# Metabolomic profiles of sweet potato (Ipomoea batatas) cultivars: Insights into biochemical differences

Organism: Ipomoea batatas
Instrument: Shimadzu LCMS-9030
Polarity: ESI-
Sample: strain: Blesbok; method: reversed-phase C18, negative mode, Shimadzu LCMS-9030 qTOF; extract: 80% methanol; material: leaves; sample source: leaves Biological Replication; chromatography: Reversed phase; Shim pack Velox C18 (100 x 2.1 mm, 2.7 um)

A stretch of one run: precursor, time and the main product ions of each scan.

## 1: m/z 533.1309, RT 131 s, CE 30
Product m/z	RelativeIntensity
191.0548	999

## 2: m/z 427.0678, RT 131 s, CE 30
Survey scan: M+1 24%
Product m/z	RelativeIntensity
135.0448	999
155.2514	258
179.0350	642

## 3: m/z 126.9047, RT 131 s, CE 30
Product m/z	RelativeIntensity
126.9056	999

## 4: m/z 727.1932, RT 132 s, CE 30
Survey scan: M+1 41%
Product m/z	RelativeIntensity
175.0235	999
199.0270	738
217.0360	555

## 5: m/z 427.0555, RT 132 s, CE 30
Product m/z	RelativeIntensity
179.0365	999

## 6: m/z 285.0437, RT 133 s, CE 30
Product m/z	RelativeIntensity
119.0511	999

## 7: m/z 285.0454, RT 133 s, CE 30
Product m/z	RelativeIntensity
119.0496	999
120.9953	211

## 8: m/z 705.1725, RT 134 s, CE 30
Product m/z	RelativeIntensity
229.0151	999
339.0515	893
513.0987	693

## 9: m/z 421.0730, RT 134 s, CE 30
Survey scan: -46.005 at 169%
Product m/z	RelativeIntensity
173.0425	703
201.0160	999

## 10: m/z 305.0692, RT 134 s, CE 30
Product m/z	RelativeIntensity
163.1144	999

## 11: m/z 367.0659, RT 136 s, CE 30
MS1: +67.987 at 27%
Product m/z	RelativeIntensity
137.0238	999

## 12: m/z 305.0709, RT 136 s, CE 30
Product m/z	RelativeIntensity
140.0483	999

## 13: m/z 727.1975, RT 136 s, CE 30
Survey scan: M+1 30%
Product m/z	RelativeIntensity
175.0253	878
199.0247	999
217.0364	995
387.0905	663
563.1275	663

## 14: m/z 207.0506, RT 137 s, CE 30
Product m/z	RelativeIntensity
108.0208	999

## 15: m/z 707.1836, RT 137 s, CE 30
Product m/z	RelativeIntensity
191.0542	999

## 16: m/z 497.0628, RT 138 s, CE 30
Product m/z	RelativeIntensity
153.0201	999
343.0324	850

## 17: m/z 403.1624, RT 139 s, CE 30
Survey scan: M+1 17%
Product m/z	RelativeIntensity
365.9513	999

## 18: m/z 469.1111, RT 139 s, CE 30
Product m/z	RelativeIntensity
153.0182	999
297.0627	698

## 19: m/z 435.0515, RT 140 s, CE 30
Product m/z	RelativeIntensity
137.0239	999
159.0065	333
216.0890	169

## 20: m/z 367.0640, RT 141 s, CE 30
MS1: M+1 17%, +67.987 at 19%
Product m/z	RelativeIntensity
137.0244	999

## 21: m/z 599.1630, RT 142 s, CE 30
Product m/z	RelativeIntensity
137.0230	999
413.4406	92

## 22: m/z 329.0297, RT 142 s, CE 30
Product m/z	RelativeIntensity
153.0196	999

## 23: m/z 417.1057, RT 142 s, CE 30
Product m/z	RelativeIntensity
152.0108	999

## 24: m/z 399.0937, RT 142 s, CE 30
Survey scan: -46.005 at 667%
Product m/z	RelativeIntensity
129.0181	999

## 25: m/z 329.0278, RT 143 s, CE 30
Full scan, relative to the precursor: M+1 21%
Product m/z	RelativeIntensity
109.0291	573
153.0181	999

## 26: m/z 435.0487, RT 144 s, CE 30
Product m/z	RelativeIntensity
137.0237	999

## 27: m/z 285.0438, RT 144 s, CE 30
Product m/z	RelativeIntensity
119.0503	999
120.9958	495

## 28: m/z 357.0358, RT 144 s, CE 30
Product m/z	RelativeIntensity
137.0246	999

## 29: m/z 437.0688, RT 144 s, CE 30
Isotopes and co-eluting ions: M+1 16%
Product m/z	RelativeIntensity
179.0348	359
201.0162	708
391.0678	999

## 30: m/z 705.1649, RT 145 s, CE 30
Product m/z	RelativeIntensity
338.0388	390
513.1050	999

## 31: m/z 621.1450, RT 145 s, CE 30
Product m/z	RelativeIntensity
137.0233	999
517.3264	214

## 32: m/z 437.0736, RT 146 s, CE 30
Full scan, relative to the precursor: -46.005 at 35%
Product m/z	RelativeIntensity
179.0348	698
201.0170	546
391.0644	999

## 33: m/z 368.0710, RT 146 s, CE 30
Product m/z	RelativeIntensity
137.0241	999
138.0275	991

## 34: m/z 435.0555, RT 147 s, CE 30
Product m/z	RelativeIntensity
137.0246	999

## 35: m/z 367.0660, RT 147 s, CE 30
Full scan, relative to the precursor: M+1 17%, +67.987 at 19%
Product m/z	RelativeIntensity
137.0242	999

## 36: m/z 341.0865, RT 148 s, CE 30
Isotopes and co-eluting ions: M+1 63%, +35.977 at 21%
Product m/z	RelativeIntensity
135.0452	999
161.0231	213

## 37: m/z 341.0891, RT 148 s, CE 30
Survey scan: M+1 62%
Product m/z	RelativeIntensity
135.0451	999
161.0236	130
161.3679	89

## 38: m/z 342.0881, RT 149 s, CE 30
Product m/z	RelativeIntensity
134.0477	999

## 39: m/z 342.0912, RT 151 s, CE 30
Product m/z	RelativeIntensity
134.0480	999
135.0441	343

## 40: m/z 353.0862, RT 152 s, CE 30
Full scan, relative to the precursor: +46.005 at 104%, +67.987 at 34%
Product m/z	RelativeIntensity
135.0442	930
191.0554	999
